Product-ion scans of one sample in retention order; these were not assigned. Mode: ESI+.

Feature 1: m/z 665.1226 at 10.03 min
| Peak m/z | Int. [%] |
| :-: | :-: |
| 81.031 | 47 |
| 87.044 | 74 |
| 99.081 | 74 |
| 117.092 | 77 |
| 175.134 | 86 |
| 186.126 | 50 |
| 215.143 | 78 |
| 233.179 | 52 |
| 244.164 | 53 |
| 247.833 | 43 |
| 267.178 | 49 |
| 305.875 | 100 |
| 380.251 | 71 |
| 389.249 | 47 |
| 409.773 | 47 |
| 438.290 | 66 |
| 447.294 | 92 |
| 467.309 | 52 |
| 467.810 | 45 |
| 505.337 | 93 |
| 563.370 | 63 |
| 621.429 | 71 |

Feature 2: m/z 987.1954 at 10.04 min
| Peak m/z | Int. [%] |
| :-: | :-: |
| 81.030 | 6 |
| 87.044 | 13 |
| 117.090 | 12 |
| 389.251 | 7 |
| 447.298 | 7 |
| 505.332 | 7 |
| 621.414 | 9 |
| 679.460 | 7 |
| 680.468 | 7 |
| 737.510 | 10 |
| 853.582 | 10 |
| 854.594 | 6 |
| 911.628 | 8 |
| 965.657 | 19 |
| 966.162 | 12 |
| 966.670 | 6 |
| 967.167 | 7 |
| 983.702 | 9 |
| 984.221 | 10 |
| 984.719 | 15 |
| 985.233 | 12 |
| 987.202 | 100 |

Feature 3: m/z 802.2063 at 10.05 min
| Peak m/z | Int. [%] |
| :-: | :-: |
| 87.046 | 22 |
| 101.071 | 9 |
| 157.124 | 9 |
| 219.005 | 9 |
| 233.157 | 9 |
| 258.158 | 8 |
| 287.182 | 9 |
| 295.869 | 9 |
| 496.335 | 11 |
| 613.424 | 9 |
| 639.498 | 29 |
| 641.957 | 8 |
| 783.155 | 9 |
| 783.554 | 9 |
| 783.883 | 19 |
| 784.219 | 13 |
| 799.235 | 18 |
| 799.540 | 23 |
| 799.593 | 10 |
| 799.634 | 21 |
| 800.556 | 58 |
| 802.212 | 100 |

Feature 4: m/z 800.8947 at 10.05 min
| Peak m/z | Int. [%] |
| :-: | :-: |
| 81.033 | 26 |
| 87.043 | 46 |
| 121.100 | 23 |
| 258.165 | 21 |
| 287.193 | 27 |
| 331.220 | 22 |
| 337.110 | 25 |
| 523.344 | 28 |
| 563.397 | 35 |
| 639.491 | 30 |
| 668.127 | 36 |
| 689.450 | 35 |
| 735.515 | 22 |
| 783.523 | 22 |
| 783.633 | 22 |
| 783.882 | 48 |
| 797.063 | 22 |
| 797.565 | 38 |
| 797.604 | 28 |
| 799.172 | 23 |
| 799.242 | 76 |
| 800.888 | 100 |

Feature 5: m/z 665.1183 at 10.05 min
| Peak m/z | Int. [%] |
| :-: | :-: |
| 81.031 | 91 |
| 87.044 | 89 |
| 99.081 | 65 |
| 117.089 | 72 |
| 175.134 | 100 |
| 186.124 | 57 |
| 215.145 | 54 |
| 244.166 | 41 |
| 247.832 | 51 |
| 267.175 | 61 |
| 302.209 | 45 |
| 305.874 | 75 |
| 325.216 | 56 |
| 389.246 | 72 |
| 409.271 | 63 |
| 438.286 | 43 |
| 447.294 | 73 |
| 496.839 | 44 |
| 505.335 | 45 |
| 563.375 | 58 |
| 621.420 | 79 |
| 665.122 | 45 |

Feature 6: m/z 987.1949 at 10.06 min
| Peak m/z | Int. [%] |
| :-: | :-: |
| 81.032 | 8 |
| 87.045 | 14 |
| 99.081 | 7 |
| 117.090 | 8 |
| 157.125 | 9 |
| 175.130 | 8 |
| 563.372 | 9 |
| 621.424 | 16 |
| 679.457 | 11 |
| 737.498 | 13 |
| 738.510 | 6 |
| 795.546 | 8 |
| 796.553 | 8 |
| 853.588 | 12 |
| 965.665 | 14 |
| 966.162 | 19 |
| 966.665 | 11 |
| 967.167 | 8 |
| 983.704 | 9 |
| 984.207 | 8 |
| 984.720 | 10 |
| 987.198 | 100 |

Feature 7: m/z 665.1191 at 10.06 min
| Peak m/z | Int. [%] |
| :-: | :-: |
| 81.031 | 41 |
| 87.045 | 70 |
| 99.081 | 55 |
| 117.091 | 75 |
| 157.119 | 37 |
| 175.132 | 85 |
| 186.127 | 66 |
| 247.828 | 60 |
| 267.178 | 95 |
| 305.871 | 100 |
| 325.218 | 48 |
| 344.901 | 57 |
| 389.247 | 66 |
| 409.272 | 61 |
| 438.282 | 41 |
| 447.292 | 99 |
| 467.310 | 56 |
| 496.332 | 47 |
| 505.338 | 86 |
| 563.372 | 66 |
| 621.418 | 71 |
| 660.132 | 65 |

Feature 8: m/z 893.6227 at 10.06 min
| Peak m/z | Int. [%] |
| :-: | :-: |
| 87.046 | 16 |
| 108.082 | 5 |
| 157.122 | 9 |
| 206.148 | 14 |
| 262.199 | 6 |
| 293.197 | 9 |
| 337.105 | 7 |
| 385.268 | 6 |
| 438.285 | 7 |
| 497.696 | 7 |
| 533.326 | 6 |
| 539.251 | 6 |
| 784.219 | 7 |
| 814.547 | 10 |
| 841.585 | 11 |
| 841.917 | 11 |
| 842.245 | 10 |
| 889.675 | 10 |
| 891.155 | 10 |
| 891.651 | 19 |
| 891.729 | 8 |
| 893.622 | 100 |

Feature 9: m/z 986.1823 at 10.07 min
| Peak m/z | Int. [%] |
| :-: | :-: |
| 87.044 | 39 |
| 159.137 | 11 |
| 175.132 | 12 |
| 389.255 | 9 |
| 429.280 | 9 |
| 447.288 | 10 |
| 505.349 | 9 |
| 563.368 | 19 |
| 621.417 | 13 |
| 679.458 | 12 |
| 680.463 | 10 |
| 737.498 | 24 |
| 795.541 | 23 |
| 853.586 | 17 |
| 965.658 | 26 |
| 966.163 | 31 |
| 966.658 | 22 |
| 969.667 | 17 |
| 979.191 | 10 |
| 983.698 | 25 |
| 984.218 | 23 |
| 986.183 | 100 |

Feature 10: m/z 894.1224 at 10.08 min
| Peak m/z | Int. [%] |
| :-: | :-: |
| 87.043 | 7 |
| 115.074 | 6 |
| 157.122 | 7 |
| 229.141 | 6 |
| 337.110 | 7 |
| 368.253 | 9 |
| 539.264 | 6 |
| 612.413 | 8 |
| 723.532 | 8 |
| 783.542 | 9 |
| 795.541 | 6 |
| 841.914 | 15 |
| 842.252 | 17 |
| 842.652 | 6 |
| 852.994 | 8 |
| 873.581 | 9 |
| 890.666 | 8 |
| 891.126 | 9 |
| 891.638 | 31 |
| 891.983 | 6 |
| 892.139 | 12 |
| 894.123 | 100 |

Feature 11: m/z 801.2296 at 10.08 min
| Peak m/z | Int. [%] |
| :-: | :-: |
| 81.031 | 55 |
| 87.044 | 100 |
| 99.081 | 33 |
| 101.070 | 37 |
| 117.089 | 32 |
| 229.139 | 58 |
| 313.193 | 33 |
| 337.101 | 40 |
| 549.418 | 30 |
| 667.778 | 51 |
| 736.430 | 29 |
| 783.544 | 70 |
| 783.871 | 40 |
| 797.286 | 35 |
| 797.546 | 31 |
| 797.623 | 48 |
| 798.593 | 31 |
| 799.238 | 84 |
| 799.500 | 42 |
| 799.553 | 65 |
| 799.581 | 73 |
| 799.630 | 76 |

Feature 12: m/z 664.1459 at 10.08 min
| Peak m/z | Int. [%] |
| :-: | :-: |
| 81.031 | 53 |
| 87.045 | 72 |
| 99.079 | 47 |
| 117.090 | 62 |
| 233.173 | 60 |
| 247.829 | 96 |
| 267.179 | 63 |
| 273.190 | 57 |
| 305.874 | 69 |
| 306.205 | 77 |
| 313.194 | 50 |
| 325.221 | 71 |
| 389.254 | 89 |
| 409.272 | 90 |
| 409.771 | 49 |
| 438.289 | 64 |
| 447.293 | 85 |
| 467.312 | 49 |
| 496.329 | 80 |
| 505.337 | 100 |
| 563.374 | 55 |
| 660.464 | 63 |

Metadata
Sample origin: Homo sapiens
Mass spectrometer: maXis
Material: feces
Project: Danone fermentation study
